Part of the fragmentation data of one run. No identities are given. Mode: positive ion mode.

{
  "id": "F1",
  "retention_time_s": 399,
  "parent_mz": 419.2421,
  "mass": [81.894, 88.081, 98.034, 130.089, 137.005, 166.178, 180.099, 192.944, 215.783, 220.172, 234.183, 252.150, 283.259, 284.267, 293.137, 302.376, 308.987, 311.289, 313.297, 325.979, 333.161, 350.175, 352.174, 359.290, 362.336, 384.854, 401.297, 403.120, 416.375, 416.417, 417.132, 417.234, 417.379],
  "ab": [13, 11, 16, 15, 23, 7, 7, 16, 16, 9, 11, 11, 13, 10, 9, 12, 10, 11, 11, 10, 12, 9, 12, 11, 15, 14, 10, 16, 35, 15, 10, 14, 100]
}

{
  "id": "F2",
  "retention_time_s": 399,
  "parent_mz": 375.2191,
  "mass": [82.873, 91.070, 106.089, 224.084, 235.818, 235.904, 251.143, 266.995, 267.057, 273.143, 273.722, 278.879, 285.262, 327.987, 355.333, 357.357, 360.003, 372.087, 373.089, 373.155, 373.205, 373.339],
  "ab": [43, 36, 96, 89, 49, 100, 89, 87, 87, 72, 91, 77, 66, 83, 55, 81, 91, 72, 85, 55, 62, 87]
}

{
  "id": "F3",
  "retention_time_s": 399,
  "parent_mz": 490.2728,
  "mass": [177.118, 239.169, 250.157, 284.956, 301.208, 362.227, 365.156, 380.762, 400.309, 408.182, 415.123, 421.006, 421.284, 428.309, 429.909, 449.161, 452.202, 453.286, 454.346, 470.404, 471.350, 479.307, 480.178, 487.334, 487.371, 487.558, 487.831, 488.305, 488.367],
  "ab": [72, 78, 64, 54, 68, 65, 55, 67, 77, 46, 64, 54, 52, 58, 55, 39, 41, 55, 61, 54, 65, 58, 41, 43, 46, 93, 54, 49, 100]
}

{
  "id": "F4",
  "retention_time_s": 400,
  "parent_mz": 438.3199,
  "mass": [127.150, 131.046, 132.107, 133.088, 135.007, 158.101, 164.045, 166.093, 169.996, 183.987, 184.111, 219.919, 224.224, 257.953, 279.963, 284.893, 294.173, 295.079, 309.270, 310.160, 310.307, 313.780, 336.340, 349.267, 351.219, 354.018, 357.204, 357.309, 375.091, 377.217, 380.867, 398.233, 400.389, 419.228, 431.177, 435.285],
  "ab": [60, 52, 71, 45, 64, 69, 45, 53, 77, 55, 48, 48, 47, 66, 45, 47, 48, 53, 86, 51, 57, 45, 57, 100, 45, 64, 53, 51, 57, 64, 62, 60, 82, 65, 51, 69]
}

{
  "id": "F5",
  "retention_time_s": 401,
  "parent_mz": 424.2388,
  "mass": [156.894, 159.122, 169.104, 197.109, 221.139, 251.130, 293.167, 295.188, 300.842, 319.146, 320.976, 324.311, 333.219, 333.688, 353.400, 358.005, 359.041, 381.189, 385.185, 409.305, 414.288, 421.247, 421.766],
  "ab": [60, 58, 53, 32, 53, 76, 89, 48, 66, 95, 37, 61, 66, 66, 76, 53, 44, 48, 74, 56, 89, 60, 100]
}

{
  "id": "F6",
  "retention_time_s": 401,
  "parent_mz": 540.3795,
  "mass": [166.090, 174.120, 225.119, 235.098, 247.019, 254.929, 283.266, 301.084, 328.179, 340.329, 341.336, 345.126, 355.262, 359.040, 365.278, 374.240, 384.897, 385.952, 395.261, 409.092, 453.206, 454.945, 455.403, 464.322, 473.219, 477.196, 477.927, 481.060, 481.165, 483.337, 491.186, 497.730, 504.582, 505.364, 537.334, 538.336],
  "ab": [69, 20, 72, 72, 52, 69, 87, 91, 63, 57, 63, 52, 52, 91, 41, 100, 63, 65, 69, 67, 54, 50, 35, 59, 37, 30, 61, 48, 44, 59, 63, 74, 19, 52, 43, 65]
}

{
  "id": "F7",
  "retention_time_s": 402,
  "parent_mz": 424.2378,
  "mass": [107.973, 112.127, 220.167, 233.958, 281.074, 285.269, 288.931, 290.025, 295.236, 324.327, 330.215, 342.923, 354.951, 361.304, 379.168, 381.209, 382.127, 384.211, 385.174, 395.744, 405.919, 413.782, 419.285, 421.297, 421.787, 422.220, 422.286, 422.384],
  "ab": [69, 82, 55, 58, 51, 39, 66, 51, 41, 63, 51, 52, 65, 72, 41, 52, 41, 35, 100, 79, 55, 59, 44, 54, 63, 41, 83, 61]
}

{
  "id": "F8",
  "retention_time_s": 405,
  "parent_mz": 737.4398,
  "mass": [133.109, 197.045, 199.146, 202.097, 221.142, 232.133, 246.092, 263.034, 283.263, 302.896, 303.142, 309.995, 315.001, 372.898, 376.059, 378.301, 381.291, 411.220, 411.305, 440.007, 449.280, 463.003, 474.220, 495.337, 524.214, 571.122, 602.862, 606.782, 677.026, 702.387, 726.448, 733.572, 733.917, 734.420, 735.357, 737.436],
  "ab": [75, 70, 67, 82, 60, 75, 65, 68, 67, 55, 58, 75, 57, 82, 68, 57, 62, 67, 60, 58, 62, 57, 100, 67, 68, 55, 60, 58, 57, 80, 77, 98, 72, 62, 65, 63]
}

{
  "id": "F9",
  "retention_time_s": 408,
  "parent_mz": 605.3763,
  "mass": [155.080, 233.146, 280.853, 308.966, 341.925, 353.184, 377.183, 397.218, 416.263, 441.958, 444.148, 474.358, 478.715, 497.189, 505.204, 507.891, 509.291, 510.271, 517.936, 523.253, 525.363, 530.355, 543.070, 545.182, 546.051, 547.149, 562.759, 566.328, 585.429, 587.318, 588.056, 602.388, 603.326, 603.389],
  "ab": [84, 69, 67, 60, 40, 62, 67, 42, 89, 69, 76, 56, 85, 93, 56, 53, 64, 64, 56, 55, 62, 53, 62, 42, 71, 55, 89, 49, 82, 45, 100, 84, 44, 58]
}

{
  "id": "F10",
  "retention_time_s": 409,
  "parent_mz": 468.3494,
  "mass": [153.129, 211.141, 232.024, 232.102, 248.809, 267.113, 269.189, 283.187, 285.216, 287.239, 289.205, 314.803, 333.078, 347.151, 359.023, 377.933, 383.189, 385.176, 386.183, 387.196, 399.156, 400.246, 405.170, 407.336, 410.345, 424.181, 424.239, 429.225, 435.232, 443.327, 444.224, 451.357, 456.194, 461.206, 466.177, 466.318],
  "ab": [52, 50, 27, 23, 41, 48, 34, 64, 27, 29, 32, 22, 31, 30, 31, 22, 45, 100, 24, 23, 34, 36, 39, 36, 31, 30, 31, 44, 30, 42, 29, 62, 34, 35, 34, 36]
}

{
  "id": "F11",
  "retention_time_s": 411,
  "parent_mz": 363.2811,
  "mass": [130.969, 133.085, 136.017, 149.025, 169.203, 177.110, 187.050, 195.122, 196.127, 201.125, 217.057, 233.086, 233.143, 247.057, 250.245, 254.231, 262.215, 281.249, 283.049, 296.900, 297.244, 302.204, 303.007, 304.988, 334.867, 360.351, 361.274, 361.360],
  "ab": [70, 56, 100, 77, 54, 60, 30, 72, 65, 82, 51, 79, 11, 67, 26, 23, 65, 72, 49, 61, 58, 65, 100, 61, 11, 68, 47, 32]
}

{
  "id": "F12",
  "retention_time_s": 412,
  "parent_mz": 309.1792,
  "mass": [99.043, 135.058, 140.007, 192.096, 197.157, 197.806, 221.148, 224.123, 230.290, 234.964, 267.194, 290.204, 291.878, 292.738, 307.153],
  "ab": [10, 71, 100, 72, 60, 45, 50, 64, 60, 53, 64, 69, 74, 95, 71]
}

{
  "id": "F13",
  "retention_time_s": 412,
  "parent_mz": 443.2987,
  "mass": [135.120, 144.936, 236.246, 253.282, 277.237, 295.896, 297.236, 304.953, 309.283, 311.244, 311.310, 314.867, 337.187, 340.072, 361.145, 361.860, 365.168, 383.185, 384.191, 402.210, 409.245, 409.281, 419.220, 425.210, 425.317, 431.106, 440.227, 441.155, 441.243, 441.303, 441.355, 441.744],
  "ab": [80, 46, 93, 47, 54, 46, 51, 53, 54, 68, 61, 91, 61, 100, 95, 56, 44, 54, 85, 66, 66, 81, 59, 49, 81, 54, 64, 81, 56, 75, 91, 54]
}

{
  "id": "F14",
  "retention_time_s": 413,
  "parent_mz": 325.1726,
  "mass": [90.115, 126.098, 163.147, 170.151, 183.833, 261.937, 267.193, 267.265, 268.157, 269.129, 270.149, 285.280, 286.276, 291.198, 294.129, 300.980, 311.707, 314.037, 322.129, 323.276],
  "ab": [32, 28, 51, 40, 59, 29, 42, 70, 29, 33, 44, 100, 38, 40, 41, 45, 52, 29, 22, 44]
}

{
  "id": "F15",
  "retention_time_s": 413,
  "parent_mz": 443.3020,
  "mass": [124.994, 127.025, 133.102, 169.089, 182.936, 190.997, 209.118, 220.217, 241.963, 298.111, 301.277, 305.238, 326.832, 328.229, 341.237, 344.985, 359.026, 367.018, 375.114, 377.241, 381.232, 383.175, 383.236, 385.178, 385.346, 412.383, 422.351, 423.103, 425.719, 441.263, 441.320, 441.763],
  "ab": [56, 28, 50, 41, 7, 32, 59, 48, 60, 57, 52, 46, 40, 57, 48, 61, 52, 59, 29, 37, 32, 56, 51, 34, 39, 51, 30, 54, 22, 100, 29, 65]
}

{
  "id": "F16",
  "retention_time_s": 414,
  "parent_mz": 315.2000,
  "mass": [107.868, 117.073, 149.063, 150.898, 287.070, 287.154, 298.242, 299.078, 313.212],
  "ab": [70, 80, 68, 38, 100, 74, 78, 58, 84]
}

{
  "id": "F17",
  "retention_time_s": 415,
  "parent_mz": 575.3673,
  "mass": [109.070, 182.078, 293.181, 306.976, 321.159, 371.953, 393.301, 401.943, 414.276, 427.182, 434.866, 444.866, 452.330, 465.026, 477.206, 487.753, 489.578, 491.919, 493.253, 513.702, 529.984, 531.350, 533.329, 552.847, 555.123, 555.353, 557.301, 569.197, 573.278, 573.351, 573.402],
  "ab": [81, 10, 44, 47, 86, 47, 68, 46, 53, 70, 37, 53, 61, 100, 47, 66, 64, 51, 42, 32, 61, 42, 68, 68, 27, 49, 29, 56, 49, 80, 47]
}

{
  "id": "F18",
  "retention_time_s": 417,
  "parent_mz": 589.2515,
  "mass": [146.102, 220.876, 270.277, 272.099, 279.245, 297.164, 315.005, 315.284, 345.174, 346.988, 352.257, 375.211, 379.156, 388.858, 403.337, 413.030, 421.284, 422.654, 425.957, 460.193, 463.259, 464.455, 485.347, 486.343, 494.239, 509.404, 509.879, 544.805, 545.855, 556.296, 566.328, 586.455, 587.289, 587.323, 587.390, 587.472],
  "ab": [43, 53, 33, 34, 41, 49, 22, 43, 43, 23, 53, 39, 40, 55, 36, 30, 77, 49, 34, 43, 43, 48, 100, 42, 55, 90, 48, 70, 54, 53, 28, 63, 30, 59, 30, 36]
}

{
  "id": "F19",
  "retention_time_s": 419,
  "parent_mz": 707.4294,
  "mass": [121.099, 127.117, 131.105, 135.006, 141.019, 188.099, 248.963, 253.115, 272.197, 292.895, 308.029, 324.896, 326.893, 335.115, 341.197, 353.240, 354.018, 383.189, 413.932, 414.179, 419.224, 425.280, 437.197, 476.979, 506.081, 523.048, 584.183, 619.444, 639.318, 644.147, 649.182, 661.991, 672.436, 693.424, 703.869, 704.181],
  "ab": [54, 78, 93, 78, 78, 80, 69, 54, 85, 76, 73, 81, 88, 64, 75, 85, 61, 51, 68, 68, 59, 92, 58, 58, 73, 68, 51, 64, 53, 66, 100, 64, 56, 66, 95, 95]
}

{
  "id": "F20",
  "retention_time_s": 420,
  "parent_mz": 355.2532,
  "mass": [125.133, 167.123, 191.154, 216.120, 228.888, 229.141, 281.962, 290.177, 295.304, 296.266, 297.775, 311.279, 312.337, 313.292, 327.948, 331.301, 332.294, 333.867, 337.213, 347.745, 353.068, 353.184, 353.221, 353.255, 353.286, 353.356],
  "ab": [53, 45, 64, 78, 72, 45, 59, 71, 17, 55, 48, 100, 43, 53, 50, 74, 59, 22, 52, 57, 57, 55, 72, 33, 83, 64]
}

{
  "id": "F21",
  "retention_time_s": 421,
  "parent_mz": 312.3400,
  "mass": [121.151, 125.982, 134.084, 149.022, 177.052, 181.083, 194.961, 225.185, 245.003, 310.178, 310.241, 310.339],
  "ab": [12, 12, 65, 12, 67, 84, 88, 61, 69, 100, 57, 63]
}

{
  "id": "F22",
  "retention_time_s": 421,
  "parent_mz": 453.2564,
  "mass": [119.090, 135.005, 176.121, 195.100, 228.924, 239.158, 243.995, 253.169, 313.188, 313.932, 315.005, 332.958, 355.007, 362.227, 385.178, 386.257, 388.239, 389.215, 403.101, 403.193, 405.165, 411.357, 413.264, 415.257, 417.799, 419.758, 425.223, 427.215, 437.027, 442.303, 446.239, 450.352, 451.218, 451.378, 451.408, 451.438],
  "ab": [79, 70, 77, 70, 80, 46, 62, 62, 69, 70, 54, 64, 79, 66, 79, 77, 54, 70, 54, 49, 67, 48, 79, 44, 52, 93, 61, 72, 46, 84, 100, 57, 52, 66, 64, 61]
}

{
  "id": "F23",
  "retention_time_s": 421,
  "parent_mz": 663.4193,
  "mass": [133.985, 143.071, 145.017, 166.060, 215.132, 229.150, 240.165, 247.132, 251.187, 280.867, 292.027, 306.965, 350.146, 365.115, 375.222, 412.322, 428.866, 440.328, 443.352, 464.262, 469.297, 469.344, 490.344, 525.144, 531.933, 543.404, 560.302, 564.630, 565.287, 582.285, 594.729, 602.319, 632.648, 643.450, 645.405, 660.471],
  "ab": [73, 76, 90, 76, 71, 54, 59, 52, 94, 59, 52, 84, 60, 62, 86, 75, 70, 59, 60, 51, 83, 62, 49, 49, 52, 57, 100, 65, 60, 78, 79, 59, 56, 49, 54, 49]
}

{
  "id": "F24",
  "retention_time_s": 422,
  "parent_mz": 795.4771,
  "mass": [111.057, 130.173, 135.003, 188.823, 255.221, 267.132, 308.910, 321.215, 353.247, 367.289, 377.863, 395.047, 406.364, 408.211, 420.990, 426.956, 467.268, 467.328, 521.147, 553.273, 581.468, 612.303, 684.481, 741.884, 753.168, 761.470, 775.520, 776.274, 777.461, 791.518, 791.574, 791.954, 792.486, 792.546, 793.478, 793.534],
  "ab": [53, 52, 50, 55, 100, 52, 52, 58, 68, 61, 62, 55, 58, 64, 62, 64, 56, 56, 59, 61, 70, 56, 61, 74, 70, 50, 50, 95, 56, 58, 74, 64, 53, 55, 59, 58]
}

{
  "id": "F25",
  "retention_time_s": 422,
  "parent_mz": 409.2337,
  "mass": [196.970, 199.067, 235.171, 247.730, 307.251, 311.314, 326.264, 327.195, 339.255, 349.186, 362.197, 368.900, 378.334, 389.266, 393.265, 398.762, 400.656, 406.332, 407.256, 407.291],
  "ab": [52, 53, 53, 9, 53, 100, 59, 52, 55, 53, 72, 47, 53, 50, 72, 83, 55, 62, 66, 64]
}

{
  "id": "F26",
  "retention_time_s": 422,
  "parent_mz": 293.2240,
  "mass": [80.063, 142.125, 160.135, 161.140, 162.137, 163.071, 165.097, 171.152, 189.047, 219.176, 220.905, 235.070, 237.186, 265.233, 273.212, 291.171],
  "ab": [6, 11, 100, 7, 11, 10, 5, 5, 9, 10, 11, 5, 7, 10, 11, 3]
}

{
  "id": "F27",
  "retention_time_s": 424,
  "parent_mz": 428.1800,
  "mass": [97.081, 133.047, 151.094, 192.049, 236.069, 282.068, 282.975, 311.294, 314.997, 325.143, 333.209, 337.337, 347.249, 354.332, 365.362, 385.229, 387.240, 411.091, 421.166, 425.346, 425.493, 425.777, 426.359],
  "ab": [21, 35, 29, 28, 28, 15, 38, 100, 41, 27, 23, 25, 40, 30, 32, 41, 43, 23, 29, 13, 25, 37, 30]
}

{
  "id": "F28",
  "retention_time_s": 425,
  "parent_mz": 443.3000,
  "mass": [106.008, 148.884, 189.020, 201.113, 203.883, 216.199, 220.179, 237.168, 269.006, 269.224, 289.080, 294.925, 303.302, 311.292, 332.178, 353.030, 376.967, 378.045, 383.248, 394.711, 422.441, 426.208, 429.109, 440.441, 441.260, 441.381, 441.452],
  "ab": [61, 29, 24, 52, 33, 56, 55, 40, 35, 24, 68, 53, 47, 100, 37, 65, 53, 52, 11, 72, 51, 56, 37, 33, 95, 33, 52]
}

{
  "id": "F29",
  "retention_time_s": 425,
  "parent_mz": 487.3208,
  "mass": [103.021, 142.940, 194.936, 203.054, 203.190, 239.137, 287.789, 313.269, 315.005, 323.141, 339.174, 343.262, 353.012, 380.180, 399.108, 424.156, 427.067, 427.211, 428.203, 453.783, 468.344, 485.228, 485.303, 485.781],
  "ab": [29, 31, 27, 27, 35, 36, 40, 34, 33, 22, 30, 22, 27, 25, 38, 26, 18, 100, 24, 17, 25, 27, 22, 42]
}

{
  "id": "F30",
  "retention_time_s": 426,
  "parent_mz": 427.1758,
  "mass": [92.915, 142.948, 151.011, 151.097, 201.063, 228.235, 271.718, 275.969, 310.830, 311.295, 315.005, 323.255, 329.200, 331.942, 339.079, 343.144, 359.053, 362.917, 371.232, 383.232, 384.195, 385.178, 391.204, 397.071, 401.429, 401.860, 408.368, 413.038, 424.394, 425.149, 425.284, 425.345, 425.428],
  "ab": [64, 72, 52, 62, 33, 23, 10, 62, 46, 74, 90, 66, 72, 48, 54, 23, 72, 82, 44, 43, 100, 41, 51, 82, 49, 49, 69, 31, 38, 79, 61, 82, 26]
}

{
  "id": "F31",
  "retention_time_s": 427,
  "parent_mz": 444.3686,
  "mass": [150.977, 159.116, 173.082, 263.166, 282.965, 283.822, 301.706, 303.170, 308.760, 308.994, 310.661, 310.728, 311.292, 312.294, 313.896, 323.187, 325.304, 326.933, 337.194, 339.882, 352.918, 355.757, 369.306, 374.941, 376.962, 379.338, 384.202, 385.178, 400.333, 428.174, 440.503, 441.447, 441.769, 442.301, 442.330, 442.397],
  "ab": [45, 47, 55, 42, 42, 47, 19, 42, 51, 63, 34, 40, 100, 83, 56, 31, 52, 20, 55, 49, 42, 31, 43, 64, 39, 39, 32, 77, 51, 31, 36, 35, 52, 23, 33, 55]
}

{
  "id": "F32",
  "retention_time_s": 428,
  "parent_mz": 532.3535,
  "mass": [221.817, 252.210, 261.185, 295.886, 296.965, 297.178, 304.974, 315.831, 328.312, 331.341, 348.844, 356.963, 359.200, 363.155, 365.134, 372.310, 387.964, 419.334, 443.997, 470.798, 471.230, 473.730, 480.144, 487.409, 490.124, 491.517, 493.297, 497.296, 513.440, 516.280, 524.332, 529.340, 529.384, 529.943, 530.392, 530.827],
  "ab": [73, 73, 69, 73, 84, 73, 84, 69, 76, 71, 67, 100, 98, 90, 69, 96, 76, 78, 90, 71, 71, 73, 76, 82, 69, 80, 71, 88, 78, 63, 86, 65, 92, 78, 61, 88]
}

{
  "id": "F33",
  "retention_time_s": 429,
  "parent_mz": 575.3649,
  "mass": [124.128, 134.019, 143.006, 163.159, 201.164, 259.810, 311.289, 345.743, 350.190, 352.922, 354.924, 367.281, 392.910, 399.867, 403.089, 439.985, 446.542, 451.099, 456.244, 471.242, 484.838, 497.313, 507.796, 515.069, 527.581, 529.622, 531.382, 537.372, 541.475, 553.249, 557.413, 558.993, 560.782, 573.343, 573.382, 573.716],
  "ab": [75, 34, 68, 68, 55, 100, 75, 43, 84, 61, 79, 63, 52, 80, 80, 64, 93, 48, 57, 34, 68, 71, 82, 64, 71, 64, 73, 70, 84, 45, 63, 46, 71, 82, 75, 38]
}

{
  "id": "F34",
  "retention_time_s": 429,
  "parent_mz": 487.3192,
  "mass": [135.000, 136.082, 199.140, 207.212, 211.094, 255.059, 269.832, 279.817, 285.185, 287.013, 319.132, 327.228, 330.891, 373.270, 386.151, 392.082, 394.280, 410.365, 414.272, 421.006, 424.193, 427.198, 436.669, 449.342, 457.767, 457.870, 485.128, 485.237, 485.312, 485.361, 485.790],
  "ab": [80, 38, 64, 59, 95, 53, 36, 29, 50, 71, 70, 41, 59, 59, 38, 53, 44, 56, 47, 62, 48, 65, 71, 100, 73, 33, 45, 70, 53, 64, 58]
}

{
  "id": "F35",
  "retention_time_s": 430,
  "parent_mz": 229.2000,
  "mass": [115.960, 118.072, 118.156, 140.972, 141.987, 169.154, 169.952, 184.108, 186.190, 211.129, 212.127, 227.151],
  "ab": [71, 88, 19, 76, 100, 41, 93, 69, 97, 68, 54, 54]
}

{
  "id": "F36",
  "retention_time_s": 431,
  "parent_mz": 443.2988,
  "mass": [117.092, 139.168, 162.058, 174.009, 204.107, 227.136, 247.207, 259.871, 275.728, 284.218, 296.105, 311.293, 313.315, 331.337, 337.161, 338.401, 347.313, 354.238, 371.251, 374.848, 376.974, 378.978, 385.209, 387.251, 394.126, 398.285, 400.165, 407.343, 409.228, 414.880, 431.267, 441.259, 441.771],
  "ab": [30, 26, 26, 32, 34, 41, 29, 24, 25, 39, 28, 100, 34, 32, 26, 40, 51, 28, 26, 24, 26, 34, 30, 28, 28, 25, 26, 28, 24, 36, 32, 59, 30]
}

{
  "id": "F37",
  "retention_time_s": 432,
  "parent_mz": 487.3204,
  "mass": [151.116, 181.091, 183.102, 184.008, 191.104, 200.873, 201.164, 208.969, 222.921, 226.953, 247.210, 249.185, 269.240, 271.065, 312.702, 321.065, 329.210, 332.029, 347.309, 368.186, 378.339, 381.038, 397.225, 406.251, 415.995, 420.288, 441.146, 449.233, 453.774, 455.858, 483.323, 485.113, 485.233, 485.268, 485.329],
  "ab": [39, 39, 21, 30, 32, 33, 40, 31, 40, 41, 37, 24, 37, 20, 19, 34, 24, 20, 34, 28, 33, 28, 27, 33, 24, 25, 30, 25, 36, 26, 33, 100, 22, 28, 31]
}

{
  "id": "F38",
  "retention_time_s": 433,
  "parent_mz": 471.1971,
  "mass": [133.106, 135.003, 142.941, 161.138, 174.990, 203.180, 270.977, 310.988, 311.265, 317.251, 325.147, 330.653, 332.951, 363.125, 373.147, 387.161, 389.302, 391.271, 402.809, 405.197, 410.151, 426.972, 428.129, 430.223, 445.101, 445.912, 453.317, 453.323, 453.339, 455.357, 456.883, 466.374, 468.853, 469.333, 469.381, 469.443],
  "ab": [66, 46, 50, 72, 66, 57, 34, 65, 51, 56, 84, 66, 50, 99, 65, 65, 54, 62, 41, 54, 59, 66, 37, 44, 62, 53, 38, 37, 56, 47, 38, 68, 41, 53, 100, 49]
}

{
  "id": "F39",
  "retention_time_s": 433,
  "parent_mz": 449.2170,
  "mass": [110.881, 135.003, 165.955, 222.972, 234.150, 246.229, 252.251, 263.250, 313.051, 315.033, 333.307, 336.961, 347.860, 360.140, 366.120, 369.299, 369.903, 370.301, 370.895, 371.328, 371.401, 378.316, 388.074, 403.357, 412.727, 447.108, 447.276, 447.299, 447.405],
  "ab": [9, 8, 1, 8, 6, 9, 8, 1, 4, 8, 9, 5, 7, 11, 7, 100, 3, 19, 3, 12, 3, 8, 7, 12, 6, 9, 8, 12, 10]
}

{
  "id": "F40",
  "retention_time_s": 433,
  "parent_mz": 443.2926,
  "mass": [76.873, 151.988, 161.130, 215.135, 288.765, 288.941, 290.879, 305.837, 309.001, 311.295, 312.294, 313.308, 326.390, 332.178, 333.049, 341.299, 347.311, 348.279, 351.980, 356.031, 370.197, 376.978, 378.332, 379.091, 384.191, 385.046, 385.362, 399.227, 403.149, 409.237, 417.917, 424.997, 435.227, 441.247, 441.301],
  "ab": [65, 42, 30, 96, 49, 88, 77, 40, 68, 82, 100, 40, 33, 53, 54, 74, 68, 30, 53, 67, 95, 37, 60, 63, 37, 61, 51, 51, 32, 89, 51, 65, 63, 91, 67]
}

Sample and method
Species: Homo sapiens
MS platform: maXis
Preparation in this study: Moist swabs (50% ethanol), extracted in ethanol-water (1:1); reverse-phase C18 LC, ESI positive, Bruker maXis Impact MS/MS.
Method: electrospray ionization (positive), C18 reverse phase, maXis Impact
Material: skin swab
Extract: ethanol-water (1:1)
Clinical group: healthy
Study: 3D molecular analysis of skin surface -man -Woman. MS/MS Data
